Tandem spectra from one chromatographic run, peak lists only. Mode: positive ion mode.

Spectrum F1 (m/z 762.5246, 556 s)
{99.080, 16}
{117.090, 35}
{157.120, 15}
{175.136, 14}
{447.292, 15}
{467.308, 21}
{737.514, 18}
{760.033, 35}
{760.538, 16}
{762.513, 100}

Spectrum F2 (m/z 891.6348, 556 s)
{99.079, 41}
{101.094, 61}
{117.091, 100}
{175.131, 60}
{215.143, 64}
{244.164, 38}
{302.210, 55}
{389.254, 47}
{447.296, 52}
{889.671, 39}

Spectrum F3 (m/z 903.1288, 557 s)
{117.090, 3}
{175.131, 2}
{389.254, 4}
{732.646, 5}
{899.632, 4}
{900.144, 22}
{900.646, 16}
{901.152, 15}
{901.628, 19}
{903.128, 100}

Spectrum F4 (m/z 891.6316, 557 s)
{99.079, 22}
{117.090, 100}
{175.132, 66}
{186.123, 23}
{215.148, 28}
{233.179, 41}
{244.166, 30}
{273.187, 41}
{539.243, 29}
{737.498, 23}

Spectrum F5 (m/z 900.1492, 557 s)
{115.074, 16}
{117.090, 16}
{233.175, 16}
{291.213, 13}
{389.251, 23}
{429.285, 13}
{563.387, 13}
{737.506, 22}
{795.537, 12}
{900.148, 100}

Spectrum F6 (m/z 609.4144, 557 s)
{81.031, 6}
{101.068, 5}
{267.176, 5}
{305.869, 6}
{331.206, 5}
{365.131, 4}
{389.253, 5}
{496.343, 5}
{606.380, 4}
{609.414, 100}

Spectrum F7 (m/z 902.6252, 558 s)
{117.090, 3}
{389.249, 3}
{621.418, 3}
{679.460, 3}
{737.501, 3}
{899.145, 3}
{899.656, 2}
{900.151, 23}
{900.646, 20}
{902.625, 100}

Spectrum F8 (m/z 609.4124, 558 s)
{115.085, 4}
{117.090, 5}
{175.134, 5}
{215.145, 6}
{267.174, 8}
{364.250, 5}
{447.291, 7}
{563.376, 7}
{607.486, 5}
{609.413, 100}

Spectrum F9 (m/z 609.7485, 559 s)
{99.080, 5}
{117.092, 6}
{175.133, 4}
{186.124, 7}
{233.173, 5}
{244.166, 4}
{267.177, 7}
{389.253, 5}
{505.339, 5}
{609.748, 100}

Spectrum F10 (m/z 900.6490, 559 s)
{87.045, 11}
{117.090, 10}
{447.295, 11}
{563.375, 10}
{621.420, 14}
{679.459, 12}
{737.499, 12}
{897.663, 12}
{899.140, 18}
{900.650, 100}

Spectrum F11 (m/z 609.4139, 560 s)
{81.030, 5}
{117.091, 5}
{175.136, 4}
{186.124, 5}
{215.144, 4}
{267.179, 8}
{302.209, 3}
{389.252, 5}
{467.302, 4}
{609.413, 100}

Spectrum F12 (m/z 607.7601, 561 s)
{99.081, 55}
{117.090, 100}
{215.146, 48}
{247.833, 73}
{267.178, 55}
{273.191, 52}
{302.211, 44}
{447.292, 56}
{505.338, 75}
{563.382, 51}

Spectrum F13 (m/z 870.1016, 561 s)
{87.044, 13}
{459.220, 13}
{460.227, 15}
{533.257, 70}
{534.259, 26}
{592.269, 35}
{593.278, 100}
{594.280, 38}
{849.575, 11}
{870.102, 38}

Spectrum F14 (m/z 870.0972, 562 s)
{87.044, 21}
{459.219, 19}
{460.224, 13}
{461.232, 13}
{533.255, 65}
{534.259, 24}
{592.268, 36}
{593.276, 100}
{594.283, 32}
{870.104, 24}

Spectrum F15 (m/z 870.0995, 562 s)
{87.044, 11}
{459.221, 9}
{460.226, 9}
{533.255, 60}
{534.262, 17}
{592.269, 34}
{593.275, 100}
{594.281, 30}
{849.577, 10}
{870.102, 38}

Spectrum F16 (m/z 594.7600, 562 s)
{99.080, 34}
{108.085, 98}
{117.090, 100}
{137.108, 59}
{166.129, 39}
{175.131, 49}
{195.806, 39}
{215.143, 45}
{233.175, 46}
{310.309, 47}

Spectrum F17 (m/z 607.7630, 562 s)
{81.030, 77}
{117.090, 53}
{186.122, 78}
{215.146, 64}
{244.168, 53}
{247.830, 100}
{331.211, 80}
{438.289, 69}
{447.296, 72}
{563.381, 61}

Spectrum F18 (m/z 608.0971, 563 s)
{81.031, 97}
{117.091, 81}
{175.131, 100}
{186.126, 58}
{215.144, 60}
{267.176, 65}
{389.253, 88}
{438.293, 83}
{447.287, 64}
{563.375, 67}

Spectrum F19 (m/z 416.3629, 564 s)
{95.080, 3}
{99.117, 2}
{101.077, 6}
{150.067, 14}
{151.074, 47}
{164.085, 6}
{177.089, 4}
{191.106, 6}
{414.307, 5}
{416.365, 100}

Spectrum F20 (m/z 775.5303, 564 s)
{81.030, 11}
{87.044, 17}
{95.082, 10}
{117.090, 25}
{772.221, 13}
{772.574, 13}
{773.527, 21}
{773.631, 11}
{773.866, 17}
{775.534, 100}

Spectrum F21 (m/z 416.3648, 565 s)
{135.081, 4}
{138.063, 6}
{150.068, 11}
{151.074, 48}
{152.079, 6}
{164.088, 5}
{178.960, 4}
{191.104, 7}
{192.113, 9}
{416.365, 100}

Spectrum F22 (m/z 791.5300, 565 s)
{87.043, 27}
{157.120, 16}
{365.145, 10}
{747.488, 12}
{769.022, 18}
{787.552, 26}
{788.583, 16}
{789.059, 28}
{789.565, 24}
{791.530, 100}

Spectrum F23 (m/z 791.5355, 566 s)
{99.082, 18}
{157.123, 30}
{175.131, 15}
{206.142, 14}
{215.164, 15}
{787.542, 20}
{788.552, 16}
{789.061, 56}
{789.557, 28}
{791.534, 100}

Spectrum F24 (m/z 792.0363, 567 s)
{99.081, 17}
{157.124, 13}
{206.139, 15}
{488.277, 7}
{747.485, 8}
{768.527, 7}
{789.044, 28}
{789.561, 30}
{790.072, 12}
{792.033, 100}

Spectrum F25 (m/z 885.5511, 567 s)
{117.091, 39}
{175.132, 26}
{233.174, 16}
{547.233, 66}
{606.250, 18}
{607.252, 62}
{608.268, 22}
{882.663, 20}
{883.663, 15}
{885.557, 100}

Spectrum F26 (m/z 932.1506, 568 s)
{117.091, 9}
{175.131, 6}
{505.340, 6}
{880.626, 8}
{928.640, 5}
{929.163, 13}
{929.665, 17}
{930.163, 8}
{930.636, 26}
{932.150, 100}

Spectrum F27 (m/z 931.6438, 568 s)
{99.076, 4}
{117.090, 4}
{233.175, 5}
{621.425, 4}
{880.268, 4}
{880.595, 3}
{928.147, 4}
{929.167, 19}
{929.666, 24}
{931.644, 100}

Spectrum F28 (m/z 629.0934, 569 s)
{117.092, 9}
{175.131, 7}
{190.904, 8}
{215.148, 13}
{248.164, 7}
{273.188, 6}
{313.204, 5}
{325.216, 6}
{389.247, 6}
{629.092, 100}

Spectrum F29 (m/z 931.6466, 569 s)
{175.132, 2}
{447.292, 2}
{505.332, 3}
{563.370, 2}
{621.417, 2}
{795.540, 2}
{853.583, 2}
{929.164, 21}
{929.670, 18}
{931.645, 100}

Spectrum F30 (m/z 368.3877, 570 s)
{196.769, 2}
{220.002, 2}
{225.145, 2}
{227.178, 2}
{244.102, 2}
{282.825, 2}
{284.303, 2}
{366.096, 6}
{366.139, 63}
{368.389, 100}

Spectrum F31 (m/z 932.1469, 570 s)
{175.131, 2}
{389.251, 2}
{505.335, 3}
{679.458, 3}
{928.665, 3}
{929.165, 21}
{929.666, 19}
{930.168, 12}
{930.644, 13}
{932.147, 100}

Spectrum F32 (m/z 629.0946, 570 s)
{117.091, 4}
{157.106, 4}
{215.145, 6}
{247.827, 6}
{273.193, 6}
{438.283, 4}
{447.291, 7}
{563.374, 6}
{627.456, 5}
{629.096, 100}

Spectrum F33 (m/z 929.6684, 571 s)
{117.092, 27}
{175.133, 17}
{621.419, 12}
{679.467, 13}
{737.493, 14}
{795.538, 13}
{912.631, 11}
{927.189, 13}
{928.158, 16}
{929.672, 100}

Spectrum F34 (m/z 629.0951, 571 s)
{81.030, 3}
{117.089, 6}
{175.131, 3}
{233.176, 3}
{244.163, 4}
{306.206, 3}
{325.221, 4}
{447.287, 3}
{627.450, 3}
{629.094, 100}

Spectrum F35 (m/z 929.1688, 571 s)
{117.091, 18}
{389.249, 20}
{447.292, 19}
{505.330, 15}
{563.382, 21}
{621.417, 23}
{679.452, 19}
{737.502, 24}
{795.538, 16}
{929.169, 100}

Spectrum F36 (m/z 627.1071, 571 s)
{81.031, 89}
{117.091, 93}
{175.131, 72}
{244.166, 76}
{247.831, 100}
{331.212, 64}
{389.245, 64}
{505.331, 80}
{621.420, 68}
{625.502, 80}

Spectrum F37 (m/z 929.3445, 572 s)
{117.114, 23}
{175.168, 16}
{447.377, 17}
{505.422, 15}
{563.484, 14}
{621.536, 19}
{679.588, 24}
{737.642, 21}
{795.686, 14}
{929.342, 100}

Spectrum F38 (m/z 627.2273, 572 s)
{99.099, 66}
{117.113, 100}
{215.184, 76}
{233.217, 73}
{247.877, 85}
{267.230, 79}
{438.370, 73}
{447.373, 77}
{505.430, 91}
{621.534, 65}

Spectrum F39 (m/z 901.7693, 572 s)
{87.060, 12}
{99.100, 4}
{842.407, 6}
{878.756, 9}
{879.265, 10}
{879.765, 5}
{899.289, 24}
{899.451, 4}
{899.793, 30}
{901.768, 100}

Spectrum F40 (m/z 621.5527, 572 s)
{81.046, 54}
{186.159, 42}
{247.877, 58}
{273.238, 49}
{389.326, 39}
{467.396, 46}
{505.429, 37}
{619.485, 100}
{619.527, 45}
{619.563, 56}

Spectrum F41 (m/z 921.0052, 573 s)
{99.117, 35}
{101.135, 39}
{117.135, 100}
{175.199, 71}
{215.226, 45}
{233.263, 45}
{273.292, 47}
{302.322, 54}
{916.970, 38}
{917.473, 58}

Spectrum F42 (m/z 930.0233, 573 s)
{117.134, 21}
{389.400, 19}
{447.463, 18}
{505.526, 25}
{563.592, 31}
{621.657, 20}
{679.716, 28}
{737.779, 24}
{795.847, 24}
{930.024, 100}

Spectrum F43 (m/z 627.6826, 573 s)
{117.134, 100}
{186.196, 59}
{215.226, 86}
{233.261, 49}
{247.927, 53}
{267.277, 68}
{325.341, 49}
{389.397, 49}
{447.462, 64}
{621.652, 48}

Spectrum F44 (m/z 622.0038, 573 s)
{81.062, 56}
{99.118, 54}
{117.135, 83}
{233.265, 51}
{247.924, 53}
{389.398, 72}
{409.423, 59}
{447.461, 66}
{619.602, 100}
{619.652, 63}

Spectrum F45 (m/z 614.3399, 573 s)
{87.076, 48}
{108.127, 99}
{115.119, 42}
{117.137, 100}
{166.191, 41}
{195.223, 72}
{215.227, 56}
{233.263, 44}
{611.618, 40}
{612.137, 42}

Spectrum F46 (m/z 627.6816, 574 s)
{81.062, 84}
{99.117, 60}
{175.199, 75}
{186.194, 100}
{244.257, 74}
{247.926, 70}
{267.277, 60}
{438.459, 68}
{447.460, 76}
{621.652, 69}

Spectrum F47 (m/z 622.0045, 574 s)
{117.134, 100}
{175.199, 71}
{247.922, 99}
{267.280, 63}
{273.289, 61}
{389.403, 55}
{409.424, 60}
{447.464, 61}
{619.600, 80}
{619.669, 62}

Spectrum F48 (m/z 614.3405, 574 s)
{87.077, 55}
{108.127, 89}
{115.120, 41}
{117.135, 100}
{137.158, 71}
{166.192, 52}
{175.198, 80}
{447.462, 58}
{611.623, 43}
{612.121, 45}

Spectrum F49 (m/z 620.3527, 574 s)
{81.061, 77}
{117.136, 100}
{233.264, 59}
{244.259, 79}
{247.925, 74}
{267.280, 73}
{389.397, 80}
{409.423, 72}
{447.462, 77}
{467.491, 60}

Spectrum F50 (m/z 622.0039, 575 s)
{81.062, 64}
{117.134, 92}
{186.197, 80}
{233.266, 50}
{244.257, 53}
{247.925, 100}
{267.279, 82}
{447.461, 67}
{563.591, 50}
{619.603, 86}

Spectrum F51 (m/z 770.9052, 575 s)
{117.136, 17}
{175.195, 22}
{572.756, 23}
{573.759, 29}
{574.769, 18}
{590.777, 100}
{591.774, 39}
{752.893, 100}
{753.896, 45}
{768.809, 15}

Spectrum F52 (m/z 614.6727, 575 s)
{81.063, 34}
{87.077, 45}
{99.118, 42}
{108.125, 45}
{115.119, 60}
{117.135, 100}
{166.193, 44}
{175.199, 49}
{215.228, 51}
{273.293, 33}

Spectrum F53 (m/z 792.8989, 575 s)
{87.076, 4}
{117.136, 3}
{157.180, 4}
{175.197, 3}
{206.215, 3}
{337.235, 4}
{747.775, 4}
{790.197, 3}
{790.370, 5}
{792.901, 100}

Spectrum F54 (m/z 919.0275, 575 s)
{99.118, 63}
{117.135, 100}
{175.199, 64}
{273.290, 100}
{302.321, 74}
{621.656, 57}
{679.721, 61}
{737.788, 57}
{916.973, 68}
{917.473, 57}

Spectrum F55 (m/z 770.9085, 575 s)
{87.078, 29}
{99.118, 19}
{117.135, 22}
{175.201, 23}
{233.264, 22}
{572.756, 27}
{590.771, 90}
{591.775, 32}
{752.891, 100}
{753.891, 53}

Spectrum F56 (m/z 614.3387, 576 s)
{87.076, 60}
{101.136, 48}
{108.127, 84}
{117.135, 100}
{166.192, 46}
{175.198, 94}
{186.199, 43}
{215.231, 76}
{233.262, 65}
{612.125, 53}

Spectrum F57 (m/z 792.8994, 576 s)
{87.077, 7}
{124.137, 4}
{161.190, 4}
{166.163, 4}
{721.931, 4}
{788.911, 4}
{789.352, 3}
{789.834, 6}
{790.928, 4}
{792.900, 100}

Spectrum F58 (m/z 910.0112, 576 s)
{87.078, 70}
{99.117, 90}
{101.136, 82}
{108.127, 94}
{115.120, 99}
{117.135, 100}
{175.197, 86}
{233.264, 71}
{291.322, 77}
{349.390, 60}

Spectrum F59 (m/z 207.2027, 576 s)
{83.093, 9}
{84.074, 7}
{124.135, 13}
{148.107, 2}
{148.142, 29}
{148.187, 3}
{149.144, 3}
{165.176, 71}
{166.161, 19}
{207.202, 100}

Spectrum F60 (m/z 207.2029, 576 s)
{83.091, 3}
{84.077, 2}
{124.134, 9}
{125.117, 2}
{148.142, 22}
{150.125, 2}
{165.124, 1}
{165.176, 47}
{166.161, 15}
{207.202, 100}

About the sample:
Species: Homo sapiens
Acquired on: maXis
Material: feces
Title: Danone fermentation study
